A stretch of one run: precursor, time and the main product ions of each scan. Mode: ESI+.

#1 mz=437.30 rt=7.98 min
|mass|Height|
|---:|---:|
|420.2692|8|
|419.2046|63|
|409.3313|4|
|407.2833|4|
|406.2935|10|
|405.2145|100|
|401.3565|9|
|394.3039|4|
|393.2378|25|
|391.2167|8|
|387.2976|6|
|378.3223|6|
|377.2936|25|
|375.1877|10|
|373.2242|5|
|363.2706|13|
|361.2348|7|
|351.3038|3|
|349.1387|9|
|335.2565|4|
|333.3274|4|
|309.3220|4|

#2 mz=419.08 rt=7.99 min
|mass|Height|
|---:|---:|
|404.3805|5|
|401.2781|66|
|400.3515|14|
|391.2918|5|
|389.2460|10|
|388.1674|7|
|387.2763|100|
|386.3003|23|
|383.2188|12|
|375.2703|44|
|374.3971|6|
|373.2365|6|
|360.2189|7|
|359.2653|22|
|357.2527|12|
|355.3001|6|
|345.3115|10|
|343.2974|13|
|341.1993|5|
|331.3125|6|
|303.1890|5|
|229.0988|6|

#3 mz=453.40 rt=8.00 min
|mass|Height|
|---:|---:|
|436.2442|14|
|435.3358|100|
|425.4257|10|
|423.3488|6|
|422.2911|23|
|421.2668|93|
|418.1996|6|
|417.3049|8|
|410.3306|8|
|409.2059|33|
|408.3387|6|
|407.3585|7|
|394.2962|9|
|393.2584|42|
|391.2367|10|
|379.2727|23|
|377.3456|7|
|365.1860|12|
|325.2391|8|
|267.2230|6|
|228.2075|9|
|209.2284|8|

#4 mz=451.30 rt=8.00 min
|mass|Height|
|---:|---:|
|434.3082|14|
|433.2513|57|
|423.2852|6|
|421.3354|7|
|420.3054|11|
|419.2338|100|
|415.2457|8|
|407.2722|25|
|405.3511|5|
|401.1808|7|
|392.3323|7|
|391.2511|31|
|389.2962|16|
|387.1788|5|
|377.2973|14|
|375.2048|6|
|365.0614|4|
|363.2312|6|
|347.2150|6|
|323.3120|6|
|321.3229|4|
|305.2396|5|

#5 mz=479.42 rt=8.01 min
|mass|Height|
|---:|---:|
|462.3618|7|
|461.2861|70|
|451.3341|7|
|449.3946|4|
|448.3924|8|
|447.2408|100|
|443.3780|11|
|435.3538|42|
|433.2466|7|
|421.3858|6|
|419.2130|32|
|417.3849|19|
|405.3635|16|
|403.3943|9|
|391.3715|11|
|389.2744|4|
|377.3368|5|
|375.1906|5|
|361.3411|4|
|351.2501|7|
|333.2733|4|
|319.2525|4|

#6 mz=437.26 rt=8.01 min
|mass|Height|
|---:|---:|
|420.3982|7|
|419.2174|63|
|409.2459|5|
|407.3531|4|
|405.2070|100|
|401.1955|6|
|393.2095|27|
|391.3565|6|
|387.4035|6|
|379.2816|4|
|378.2049|3|
|377.1605|27|
|375.2411|12|
|373.2182|5|
|363.2090|15|
|361.2794|5|
|349.2694|8|
|345.1442|3|
|337.1960|3|
|335.2563|5|
|333.2847|5|
|309.2385|5|

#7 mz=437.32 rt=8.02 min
|mass|Height|
|---:|---:|
|420.1627|15|
|419.2276|67|
|407.2791|6|
|406.3030|10|
|405.2129|100|
|401.2945|8|
|393.3643|33|
|391.3256|8|
|379.4176|6|
|378.4144|10|
|377.2707|43|
|375.3025|15|
|373.2875|7|
|363.3257|24|
|359.3864|5|
|349.2663|6|
|337.2501|6|
|335.2694|5|
|333.2654|5|
|309.3380|5|
|307.3253|5|
|305.3207|6|

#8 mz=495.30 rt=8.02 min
|mass|Height|
|---:|---:|
|478.3769|6|
|477.2867|54|
|476.4632|7|
|464.2598|4|
|463.1935|100|
|459.3479|7|
|451.3540|26|
|449.2671|6|
|445.3232|5|
|435.2094|30|
|433.3474|8|
|431.2782|4|
|421.3070|21|
|419.3224|8|
|407.2594|8|
|405.2708|5|
|393.3347|4|
|391.2265|6|
|379.3748|4|
|377.3014|5|
|367.3290|4|
|363.3098|5|

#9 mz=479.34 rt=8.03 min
|mass|Height|
|---:|---:|
|462.3304|6|
|461.2926|67|
|451.2904|5|
|449.3844|4|
|447.3075|100|
|443.4085|8|
|435.3675|33|
|433.3718|5|
|429.4061|5|
|421.2952|5|
|419.2095|29|
|417.2947|17|
|415.3490|7|
|405.2953|21|
|403.2509|8|
|391.3765|10|
|377.3640|5|
|375.2789|7|
|363.2235|4|
|351.2853|7|
|347.2412|5|
|333.1812|6|

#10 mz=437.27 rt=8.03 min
|mass|Height|
|---:|---:|
|420.3596|15|
|419.2628|63|
|409.3030|7|
|406.2756|25|
|405.2056|100|
|394.3535|6|
|393.3246|36|
|391.1552|13|
|387.3166|7|
|378.3409|9|
|377.2527|38|
|375.2814|6|
|373.3518|6|
|363.3590|20|
|361.2506|10|
|350.2871|5|
|349.3233|7|
|348.3505|4|
|347.2500|4|
|345.1995|5|
|333.2001|6|
|320.2882|5|

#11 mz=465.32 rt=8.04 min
|mass|Height|
|---:|---:|
|448.3726|6|
|447.2556|53|
|437.3140|6|
|435.3916|4|
|433.2288|100|
|429.2915|6|
|421.2907|28|
|419.2043|6|
|415.2402|6|
|407.3153|5|
|405.2205|31|
|403.2900|16|
|401.2896|5|
|391.2881|22|
|389.3187|8|
|377.3545|10|
|365.3032|4|
|363.2903|5|
|361.2750|6|
|347.2052|5|
|337.2635|5|
|319.1832|3|

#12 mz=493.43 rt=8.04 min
|mass|Height|
|---:|---:|
|476.2731|5|
|475.2843|62|
|465.3897|4|
|463.4388|8|
|462.3195|6|
|461.2839|100|
|457.3346|9|
|449.2644|34|
|447.2849|5|
|443.2238|4|
|433.2814|26|
|431.3072|18|
|419.3001|16|
|417.2753|11|
|405.2863|9|
|403.2875|4|
|389.2821|8|
|387.3010|4|
|361.3796|4|
|347.2986|4|
|333.2669|4|
|319.2616|4|

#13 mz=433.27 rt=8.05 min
|mass|Height|
|---:|---:|
|416.3547|28|
|415.2469|65|
|405.4365|6|
|403.1937|7|
|402.3063|22|
|401.2132|100|
|397.2560|8|
|390.3262|6|
|389.2534|37|
|387.3459|7|
|383.2580|9|
|374.2964|10|
|373.3686|24|
|371.2470|16|
|369.1672|5|
|360.3643|4|
|359.1352|16|
|357.2494|8|
|347.2421|4|
|345.2634|7|
|301.3395|4|
|287.1741|4|

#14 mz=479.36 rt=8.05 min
|mass|Height|
|---:|---:|
|462.3919|4|
|461.3630|60|
|451.3290|5|
|449.3974|5|
|448.2739|4|
|447.3134|100|
|443.3055|8|
|435.3593|32|
|433.2377|5|
|429.2202|4|
|421.1930|4|
|419.3720|28|
|418.7035|6|
|417.3190|14|
|405.3430|17|
|403.2496|8|
|391.3493|9|
|377.2409|4|
|375.3570|7|
|351.2382|7|
|333.2793|5|
|321.2834|5|

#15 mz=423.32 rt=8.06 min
|mass|Height|
|---:|---:|
|406.2559|29|
|405.2748|70|
|395.3512|5|
|392.2811|29|
|391.2545|100|
|388.3948|8|
|387.2251|11|
|380.3170|7|
|379.3016|26|
|377.1904|6|
|364.2025|13|
|363.2368|30|
|361.3642|10|
|358.7686|6|
|350.3095|5|
|349.2589|12|
|347.3199|7|
|335.2384|9|
|323.2125|5|
|319.2992|5|
|295.1496|6|
|231.1206|6|

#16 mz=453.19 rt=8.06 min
|mass|Height|
|---:|---:|
|435.4100|100|
|434.4037|5|
|425.3085|4|
|423.2470|3|
|422.2805|4|
|421.3074|42|
|420.4659|6|
|417.2022|4|
|409.2733|11|
|407.3263|5|
|403.3120|4|
|393.2586|15|
|391.3390|5|
|379.1026|11|
|377.3581|3|
|365.2128|3|
|363.2739|3|
|361.1734|3|
|340.3199|4|
|337.3016|3|
|322.3102|17|
|228.1061|3|

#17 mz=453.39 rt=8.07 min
|mass|Height|
|---:|---:|
|436.3243|9|
|435.3405|100|
|425.3003|6|
|423.3907|5|
|422.3388|7|
|421.2332|77|
|417.4244|7|
|409.2563|19|
|407.3165|4|
|394.3358|7|
|393.2495|30|
|391.2118|12|
|379.1995|16|
|377.2307|6|
|365.3166|7|
|351.2510|6|
|349.3160|4|
|347.2651|6|
|341.3508|4|
|340.3878|4|
|325.2494|7|
|209.2587|6|

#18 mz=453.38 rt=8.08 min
|mass|Height|
|---:|---:|
|436.4137|18|
|435.3893|100|
|434.7846|7|
|422.4210|27|
|421.2257|71|
|418.2663|4|
|417.3870|6|
|410.3302|7|
|409.3323|19|
|403.4078|6|
|394.2639|12|
|393.3661|17|
|391.3953|9|
|380.3442|6|
|379.3001|18|
|378.2998|6|
|377.2905|5|
|365.3080|8|
|350.2927|5|
|322.3522|18|
|228.2016|6|
|209.2376|7|

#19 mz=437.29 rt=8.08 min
|mass|Height|
|---:|---:|
|420.3409|10|
|419.2477|61|
|409.2973|9|
|407.3271|4|
|406.1876|13|
|405.2392|100|
|401.2916|7|
|394.1433|6|
|393.2222|31|
|387.2684|5|
|379.2571|5|
|378.3302|5|
|377.1089|34|
|375.1919|11|
|363.3530|19|
|361.3449|10|
|349.2535|9|
|334.8932|5|
|333.3088|10|
|309.1021|5|
|305.2139|6|
|249.2749|4|

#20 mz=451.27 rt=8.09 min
|mass|Height|
|---:|---:|
|434.3416|7|
|433.3112|56|
|432.5269|5|
|423.3028|6|
|421.2051|10|
|420.4007|7|
|419.2682|100|
|415.3041|12|
|407.3725|25|
|405.3353|8|
|401.1887|8|
|393.4135|4|
|391.2447|45|
|389.3425|15|
|387.2560|9|
|377.2696|23|
|375.2466|7|
|365.2552|5|
|363.3479|8|
|349.3163|10|
|347.2646|9|
|305.1708|6|

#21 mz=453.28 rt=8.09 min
|mass|Height|
|---:|---:|
|436.2036|6|
|435.3560|100|
|425.2854|3|
|423.3935|3|
|422.3098|3|
|421.2242|48|
|417.2779|6|
|409.3331|9|
|407.4421|3|
|403.3168|6|
|394.2288|3|
|393.1364|16|
|391.3732|4|
|389.2905|2|
|381.1984|3|
|379.2965|6|
|365.2613|4|
|349.2632|3|
|340.3289|3|
|322.3421|18|
|267.2615|2|
|209.2346|3|

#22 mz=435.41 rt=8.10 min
|mass|Height|
|---:|---:|
|418.4063|30|
|417.2763|62|
|407.2349|7|
|405.3639|13|
|404.2707|38|
|403.2469|100|
|400.1886|7|
|392.4105|14|
|391.2682|23|
|389.3922|13|
|385.3020|9|
|377.3208|13|
|376.1798|17|
|375.2308|37|
|374.2812|8|
|373.2113|18|
|363.2677|8|
|362.2116|16|
|361.3603|23|
|359.2585|15|
|347.2747|8|
|333.2561|7|

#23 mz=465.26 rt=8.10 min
|mass|Height|
|---:|---:|
|447.3595|59|
|437.3735|6|
|435.4352|6|
|433.2489|100|
|429.2749|10|
|421.2372|31|
|419.3772|5|
|415.3090|5|
|407.3674|4|
|405.2773|33|
|403.3731|12|
|391.3732|16|
|389.2523|9|
|377.3034|12|
|375.2457|4|
|363.3197|6|
|361.2820|5|
|347.2380|5|
|337.2205|3|
|335.2161|4|
|333.2523|6|
|319.2909|6|

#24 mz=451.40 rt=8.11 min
|mass|Height|
|---:|---:|
|434.3604|24|
|433.2553|56|
|423.3377|6|
|421.2269|5|
|420.2832|31|
|419.2083|100|
|416.3458|6|
|415.3755|5|
|408.3263|10|
|407.3050|16|
|406.6712|6|
|401.2063|5|
|393.4004|7|
|392.3092|11|
|391.2560|43|
|389.3244|11|
|386.8816|7|
|377.3637|21|
|363.3257|7|
|347.2988|7|
|319.1029|6|
|277.2672|5|

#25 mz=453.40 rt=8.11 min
|mass|Height|
|---:|---:|
|436.4091|20|
|435.3528|100|
|425.3397|5|
|422.3436|39|
|421.2307|69|
|418.4536|12|
|410.2634|5|
|409.2732|13|
|394.2494|12|
|393.2282|24|
|392.2543|6|
|391.3275|5|
|380.2833|8|
|379.2960|11|
|365.3540|6|
|341.2334|4|
|340.3396|6|
|325.1946|4|
|322.3912|20|
|321.3282|5|
|309.2238|5|
|209.1862|7|

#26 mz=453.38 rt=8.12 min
|mass|Height|
|---:|---:|
|436.4401|12|
|435.4216|100|
|425.3914|7|
|422.2434|19|
|421.2564|78|
|417.3115|9|
|410.3812|5|
|409.3269|20|
|407.2701|8|
|394.3058|8|
|393.3453|30|
|392.6510|9|
|390.8905|5|
|379.2425|18|
|365.2225|5|
|363.2578|5|
|351.1890|5|
|340.3941|5|
|335.3156|6|
|322.3215|12|
|307.3133|6|
|228.2312|7|

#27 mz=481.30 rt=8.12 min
|mass|Height|
|---:|---:|
|463.2717|62|
|453.2971|4|
|451.4072|8|
|449.3143|100|
|448.6562|5|
|445.2603|9|
|437.3426|21|
|435.3765|5|
|431.4012|5|
|421.2146|39|
|419.4383|11|
|407.2396|19|
|405.3043|8|
|393.3548|6|
|391.3366|6|
|377.2240|9|
|365.2290|4|
|361.2936|5|
|353.2767|6|
|351.2356|4|
|349.2985|5|
|335.1263|5|

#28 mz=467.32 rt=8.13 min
|mass|Height|
|---:|---:|
|450.3101|9|
|449.2889|70|
|439.2664|5|
|437.3821|6|
|436.2675|9|
|435.2222|100|
|431.3939|8|
|423.2665|21|
|421.3125|6|
|417.2562|7|
|407.3083|27|
|405.3622|12|
|403.2600|6|
|393.2893|17|
|391.3748|7|
|379.2881|7|
|365.3299|4|
|363.3722|6|
|353.1120|5|
|339.2914|4|
|325.3230|4|
|321.2192|4|

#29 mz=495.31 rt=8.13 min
|mass|Height|
|---:|---:|
|478.2965|4|
|477.3190|60|
|476.3533|4|
|467.3285|4|
|465.2652|7|
|463.2378|100|
|459.4364|11|
|451.3620|29|
|435.3985|39|
|434.6757|4|
|433.2834|16|
|431.4342|5|
|421.3308|34|
|419.3634|7|
|407.3522|10|
|405.3239|5|
|393.2677|7|
|391.2928|11|
|377.2770|6|
|367.3348|7|
|363.3909|4|
|349.3638|6|

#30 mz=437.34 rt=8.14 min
|mass|Height|
|---:|---:|
|420.2417|17|
|419.2305|64|
|409.3339|6|
|406.2557|16|
|405.1994|100|
|401.3683|8|
|394.2523|6|
|393.2141|25|
|391.3037|8|
|387.3214|9|
|379.3205|5|
|378.2233|6|
|377.2367|21|
|375.2947|14|
|373.2985|7|
|364.2458|5|
|363.2419|21|
|361.3225|8|
|349.3761|9|
|333.2764|5|
|309.3665|5|
|305.2287|5|

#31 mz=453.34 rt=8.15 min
|mass|Height|
|---:|---:|
|436.3380|3|
|435.3896|100|
|434.2917|7|
|425.2841|3|
|423.3471|3|
|421.2553|55|
|420.2115|7|
|417.3261|5|
|409.3484|10|
|407.2777|3|
|403.2893|3|
|393.2437|15|
|391.2904|6|
|379.2678|9|
|377.2423|3|
|365.2903|4|
|351.2198|3|
|349.2603|4|
|340.4237|3|
|325.2405|4|
|322.3734|16|
|209.1361|3|

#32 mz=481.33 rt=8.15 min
|mass|Height|
|---:|---:|
|463.3597|57|
|453.4096|5|
|451.3430|8|
|450.1903|5|
|449.2071|100|
|445.2976|9|
|437.2437|25|
|435.1485|5|
|431.2121|6|
|421.2747|41|
|419.2798|16|
|417.3003|5|
|407.3833|19|
|406.6879|4|
|405.2644|8|
|393.3304|9|
|379.2630|4|
|377.3217|7|
|363.2086|4|
|353.3461|6|
|335.2646|4|
|319.2714|4|

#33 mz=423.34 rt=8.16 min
|mass|Height|
|---:|---:|
|406.2417|8|
|405.1727|75|
|395.2649|5|
|393.2945|5|
|392.2841|7|
|391.2646|100|
|387.2492|9|
|379.2592|25|
|377.2880|7|
|373.2780|7|
|365.3232|4|
|364.3051|4|
|363.2249|28|
|361.2413|12|
|359.1591|6|
|349.2091|15|
|347.3021|5|
|345.3151|4|
|335.3013|7|
|321.2563|6|
|319.2849|5|
|291.1919|4|

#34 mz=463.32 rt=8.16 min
|mass|Height|
|---:|---:|
|446.3514|7|
|445.3410|61|
|435.3108|8|
|433.3190|7|
|432.2754|8|
|431.2927|100|
|427.2498|9|
|419.1837|39|
|417.3203|9|
|413.3735|5|
|405.3894|5|
|403.2247|25|
|401.3536|22|
|391.3236|5|
|389.2435|14|
|387.1719|9|
|375.2721|10|
|373.1922|4|
|361.3464|6|
|359.2550|5|
|335.2226|8|
|331.3284|5|

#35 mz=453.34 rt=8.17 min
|mass|Height|
|---:|---:|
|436.3113|15|
|435.3815|100|
|425.3782|4|
|422.3639|27|
|421.2740|59|
|417.3317|7|
|410.2045|5|
|409.2006|12|
|407.3432|7|
|394.2101|8|
|393.1076|27|
|391.4586|8|
|389.1817|4|
|380.2818|7|
|379.2346|16|
|365.2346|4|
|363.3379|5|
|349.2550|4|
|341.3877|4|
|340.1946|5|
|322.3263|16|
|209.2175|6|

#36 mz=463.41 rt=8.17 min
|mass|Height|
|---:|---:|
|446.4164|10|
|445.2640|68|
|435.2705|8|
|433.3576|6|
|432.3269|5|
|431.3158|100|
|427.3820|5|
|419.2985|37|
|417.3358|6|
|413.3481|5|
|405.4408|6|
|404.2471|4|
|403.3669|22|
|401.2413|16|
|389.3731|12|
|387.3974|8|
|375.3021|7|
|373.3251|4|
|361.2269|7|
|359.2554|5|
|349.2513|4|
|335.2599|7|

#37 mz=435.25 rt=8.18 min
|mass|Height|
|---:|---:|
|418.4299|8|
|417.2556|81|
|407.3384|7|
|405.3172|10|
|404.1852|6|
|403.3291|100|
|402.6944|9|
|399.2480|9|
|391.2595|55|
|389.1713|12|
|385.3242|6|
|377.2671|6|
|376.1832|6|
|375.0428|51|
|373.2339|22|
|361.2349|21|
|359.1503|9|
|349.2368|5|
|347.2097|12|
|333.2304|13|
|331.2606|9|
|281.1281|5|

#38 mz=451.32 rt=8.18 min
|mass|Height|
|---:|---:|
|434.3499|16|
|433.2864|74|
|421.4631|8|
|420.3055|19|
|419.2398|100|
|415.3908|9|
|407.2253|32|
|405.3352|6|
|401.2802|8|
|391.3195|36|
|390.3518|5|
|389.3336|13|
|387.3672|7|
|377.3344|21|
|376.4593|5|
|375.2140|8|
|363.3455|11|
|361.3289|5|
|349.2902|6|
|347.2297|7|
|323.2072|5|
|319.2981|6|

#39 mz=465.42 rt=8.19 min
|mass|Height|
|---:|---:|
|448.2977|11|
|447.2646|58|
|437.3268|5|
|435.3895|6|
|434.2773|13|
|433.3157|100|
|429.3422|7|
|421.3744|31|
|419.1912|5|
|415.1626|4|
|407.2063|5|
|406.2672|5|
|405.2580|32|
|403.2237|13|
|401.2317|5|
|391.2220|19|
|389.2775|5|
|377.3293|8|
|363.2667|7|
|361.2832|7|
|337.1606|4|
|333.2125|6|

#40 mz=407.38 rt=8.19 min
|mass|Height|
|---:|---:|
|390.3310|22|
|389.2193|83|
|379.3473|7|
|377.3021|5|
|376.2643|26|
|375.2150|100|
|372.2902|5|
|371.2367|10|
|364.2317|5|
|363.2114|30|
|362.3623|5|
|361.2621|8|
|357.2970|7|
|349.1878|5|
|348.2633|11|
|347.2263|26|
|345.2124|11|
|343.2900|6|
|333.2749|15|
|331.2012|6|
|319.1956|6|
|279.2170|5|

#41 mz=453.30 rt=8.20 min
|mass|Height|
|---:|---:|
|436.3009|6|
|435.3950|100|
|426.2798|2|
|425.3017|2|
|422.2890|10|
|421.2557|46|
|409.3518|11|
|408.7433|3|
|407.2439|3|
|403.2156|3|
|394.1554|8|
|393.2608|15|
|391.2420|6|
|389.3098|4|
|379.2382|12|
|377.3456|3|
|365.2980|3|
|363.3395|3|
|349.2109|2|
|340.2800|4|
|322.2947|16|
|209.2605|5|

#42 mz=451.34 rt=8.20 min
|mass|Height|
|---:|---:|
|434.3322|8|
|433.3011|61|
|423.2909|5|
|421.2683|7|
|420.1920|11|
|419.1970|100|
|415.3822|6|
|407.3195|26|
|405.3923|8|
|401.1630|5|
|393.3446|5|
|392.2840|7|
|391.2634|39|
|389.2630|13|
|378.3333|5|
|377.1987|23|
|375.2481|8|
|363.2658|11|
|361.2697|7|
|347.2011|6|
|323.3048|6|
|319.2821|5|

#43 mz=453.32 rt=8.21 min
|mass|Height|
|---:|---:|
|436.2668|10|
|435.2948|80|
|425.0010|9|
|422.3447|7|
|421.2508|100|
|417.2802|9|
|411.3134|8|
|410.2768|6|
|409.1338|23|
|407.2814|8|
|395.4746|6|
|394.2233|6|
|393.3068|46|
|391.3428|20|
|379.2206|25|
|377.1895|8|
|365.2766|6|
|361.2775|6|
|347.2641|5|
|325.3054|6|
|309.3141|5|
|228.2352|8|

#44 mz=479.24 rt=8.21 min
|mass|Height|
|---:|---:|
|462.3542|6|
|461.2843|72|
|451.3401|7|
|447.2838|100|
|443.3333|10|
|435.2494|33|
|433.2993|5|
|429.2308|5|
|419.3483|33|
|417.2406|13|
|415.2571|5|
|405.1617|21|
|403.2964|13|
|391.2119|10|
|389.3247|6|
|377.2280|7|
|375.3291|8|
|359.3687|4|
|349.1929|5|
|347.1563|4|
|333.2288|5|
|321.3072|4|

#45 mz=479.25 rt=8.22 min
|mass|Height|
|---:|---:|
|461.2027|67|
|451.2237|7|
|449.3647|6|
|447.2651|100|
|443.4059|8|
|441.3708|4|
|435.3900|30|
|433.2420|6|
|429.3307|7|
|419.3416|36|
|417.2823|16|
|415.2899|5|
|405.2769|21|
|403.2992|8|
|391.2318|8|
|377.2836|4|
|375.2542|6|
|351.1352|5|
|347.2622|3|
|333.3521|4|
|331.2529|4|
|305.3430|4|

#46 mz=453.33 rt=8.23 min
|mass|Height|
|---:|---:|
|436.4024|15|
|435.3601|99|
|425.3455|10|
|423.3106|8|
|422.2547|21|
|421.2202|100|
|418.2812|5|
|417.2695|7|
|409.4137|29|
|403.2008|9|
|394.3286|10|
|393.2908|41|
|391.3238|12|
|380.3552|9|
|379.2112|26|
|377.3932|7|
|365.2604|10|
|349.2999|6|
|341.3201|8|
|335.4175|6|
|322.3921|13|
|239.1130|5|

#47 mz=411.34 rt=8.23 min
|mass|Height|
|---:|---:|
|395.4329|4|
|394.2938|17|
|393.2668|73|
|383.3372|6|
|381.3065|4|
|380.2359|10|
|379.1933|100|
|375.1855|12|
|367.2535|18|
|365.1797|8|
|361.2303|8|
|353.3447|4|
|352.2533|6|
|351.2576|31|
|349.3410|8|
|347.2646|7|
|338.2625|6|
|337.2069|17|
|335.1294|6|
|333.3286|4|
|323.3159|7|
|319.2892|4|

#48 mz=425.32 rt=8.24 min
|mass|Height|
|---:|---:|
|408.2722|22|
|407.2495|78|
|397.3955|6|
|394.2677|25|
|393.2451|100|
|390.2377|5|
|389.2205|11|
|381.2630|21|
|379.1972|8|
|375.2168|14|
|366.2744|14|
|365.2147|27|
|364.4368|4|
|363.3401|7|
|361.2548|5|
|351.2990|16|
|350.3069|6|
|347.2190|4|
|337.3045|7|
|335.2571|7|
|319.2188|4|
|279.2162|6|

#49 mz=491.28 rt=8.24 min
|mass|Height|
|---:|---:|
|474.2608|4|
|473.2796|57|
|472.5586|9|
|463.3542|5|
|461.3338|9|
|459.2565|100|
|455.3366|8|
|447.3192|35|
|445.3758|6|
|441.2576|8|
|433.3491|5|
|431.2618|23|
|429.3189|16|
|417.2745|17|
|415.2047|9|
|403.2594|10|
|401.2877|4|
|399.2862|4|
|389.4695|4|
|387.3131|6|
|363.3641|5|
|361.2389|4|

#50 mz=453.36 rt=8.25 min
|mass|Height|
|---:|---:|
|436.3144|6|
|435.3347|100|
|425.3815|8|
|423.2290|6|
|422.1987|9|
|421.2183|81|
|417.3495|7|
|409.3481|19|
|407.2752|6|
|393.2471|25|
|391.2133|9|
|379.2977|22|
|377.3165|4|
|365.3483|10|
|363.2754|4|
|351.2945|3|
|349.3255|5|
|340.2347|4|
|325.3253|4|
|323.2672|4|
|322.3337|16|
|209.2481|5|

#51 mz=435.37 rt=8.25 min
|mass|Height|
|---:|---:|
|418.2702|14|
|417.2491|61|
|407.2788|6|
|404.2808|18|
|403.2572|100|
|399.2365|9|
|392.3753|8|
|391.2902|29|
|389.3247|7|
|385.1654|7|
|377.2473|4|
|376.2713|8|
|375.1983|23|
|373.2772|13|
|371.2400|5|
|362.2417|4|
|361.1181|13|
|359.2492|7|
|347.3769|10|
|333.2317|6|
|322.3966|5|
|307.3386|6|

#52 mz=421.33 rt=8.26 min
|mass|Height|
|---:|---:|
|404.2027|11|
|403.2068|55|
|393.3812|13|
|390.2820|9|
|389.1868|100|
|385.3360|6|
|378.3172|5|
|377.2838|30|
|363.2471|4|
|362.1695|6|
|361.2344|27|
|359.3237|17|
|347.2231|16|
|345.3706|6|
|343.0858|5|
|333.2971|4|
|321.2639|6|
|319.1462|5|
|305.2663|6|
|303.1584|8|
|291.2502|5|
|248.9805|5|

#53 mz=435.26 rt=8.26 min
|mass|Height|
|---:|---:|
|418.2446|6|
|417.2490|68|
|407.3269|11|
|405.4425|7|
|404.4904|7|
|403.2851|100|
|399.2652|5|
|391.3210|32|
|385.2290|6|
|377.3480|6|
|375.2235|38|
|373.2649|13|
|361.3010|21|
|355.3554|5|
|347.2142|12|
|333.0981|5|
|331.3085|7|
|329.3325|5|
|321.1847|4|
|319.2079|5|
|293.2133|4|
|291.2924|5|

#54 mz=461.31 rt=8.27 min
|mass|Height|
|---:|---:|
|444.2988|24|
|443.2957|59|
|442.6794|6|
|433.3721|11|
|431.3309|8|
|430.2665|37|
|429.2262|100|
|419.3583|7|
|418.4172|11|
|417.4480|33|
|411.2561|6|
|403.4083|6|
|402.3765|10|
|401.3787|24|
|400.3812|5|
|399.3297|15|
|387.3185|14|
|385.2448|10|
|357.0245|7|
|333.3797|12|
|313.1754|7|
|305.0752|6|

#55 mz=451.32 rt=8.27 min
|mass|Height|
|---:|---:|
|434.2688|9|
|433.2938|62|
|423.3265|5|
|421.4311|7|
|420.2937|16|
|419.2236|100|
|415.3514|5|
|408.2856|9|
|407.2878|35|
|405.3534|7|
|392.3358|5|
|391.2624|43|
|389.3935|15|
|378.2099|9|
|377.2058|27|
|375.3996|6|
|363.2003|6|
|349.2220|6|
|347.2324|12|
|323.3242|6|
|319.1893|6|
|305.1920|6|

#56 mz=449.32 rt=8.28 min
|mass|Height|
|---:|---:|
|432.2461|25|
|431.2741|59|
|421.3662|5|
|418.2772|31|
|417.2375|100|
|414.2723|6|
|413.3488|7|
|406.1306|8|
|405.2459|32|
|403.2392|6|
|391.3134|5|
|390.2619|11|
|389.2537|17|
|387.3364|14|
|376.2978|6|
|375.3470|15|
|373.3513|6|
|361.3187|9|
|359.3206|5|
|350.3245|6|
|347.2781|8|
|321.1800|6|

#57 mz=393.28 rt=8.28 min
|mass|Height|
|---:|---:|
|376.3401|16|
|375.2460|61|
|365.3227|5|
|362.2305|16|
|361.2436|100|
|357.2472|3|
|350.3360|10|
|349.3109|14|
|343.2957|6|
|335.2299|5|
|334.2008|10|
|333.2079|18|
|331.2634|6|
|329.3009|3|
|321.2551|4|
|320.3202|5|
|319.2924|13|
|305.2494|5|
|304.2387|3|
|290.2916|4|
|265.2150|4|
|221.1933|3|

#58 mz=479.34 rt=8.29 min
|mass|Height|
|---:|---:|
|462.2764|7|
|461.2766|62|
|451.3686|5|
|449.3606|6|
|448.1969|5|
|447.2310|100|
|443.3441|8|
|435.4116|25|
|433.3361|6|
|429.2483|6|
|419.2502|31|
|417.3804|11|
|405.2450|20|
|403.3944|8|
|391.3149|8|
|389.3741|4|
|377.2820|5|
|375.3138|6|
|351.2625|6|
|349.3345|4|
|347.2656|4|
|333.1842|5|

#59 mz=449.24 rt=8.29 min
|mass|Height|
|---:|---:|
|432.3204|7|
|431.3203|71|
|430.5057|8|
|421.1760|6|
|419.2249|5|
|418.2798|7|
|417.2704|100|
|413.1509|14|
|405.2839|33|
|403.3233|7|
|399.2994|11|
|391.3436|5|
|389.0986|30|
|387.2100|14|
|385.2578|6|
|375.2435|11|
|373.3911|9|
|361.2347|8|
|347.3188|5|
|345.2740|4|
|321.3092|9|
|303.2279|4|

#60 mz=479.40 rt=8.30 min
|mass|Height|
|---:|---:|
|462.3890|6|
|461.3047|68|
|449.3701|5|
|448.2954|6|
|447.3451|100|
|443.4626|8|
|435.3890|32|
|433.4026|5|
|429.2241|4|
|419.2607|37|
|417.3045|11|
|405.2207|18|
|403.3664|7|
|393.2076|4|
|391.2623|9|
|389.1649|4|
|377.2832|4|
|375.3123|7|
|351.3911|6|
|347.2124|6|
|335.2335|5|
|321.3001|6|

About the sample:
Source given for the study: uncultured eukaryote
MS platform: LTQ XL
Preparation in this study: Seawater dissolved organic matter extracted on PPL resin, eluted with methanol; LTQ XL mass spectrometry.
Study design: Solid-phase extracts of marine dissolved organic matter from seawater collected at a pier were analysed by mass spectrometry. The runs are test injections of the extracts plus a methanol blank, with no experimental comparison.
Sample: method: LTQ XL; setting: pier seawater; material: marine dissolved organic matter from seawater; extract: PPL resin solid-phase extraction, methanol eluate
Title: SIO Pierwater Marine DOM extract by PPL Resin
Tags: Marine DOM
MassIVE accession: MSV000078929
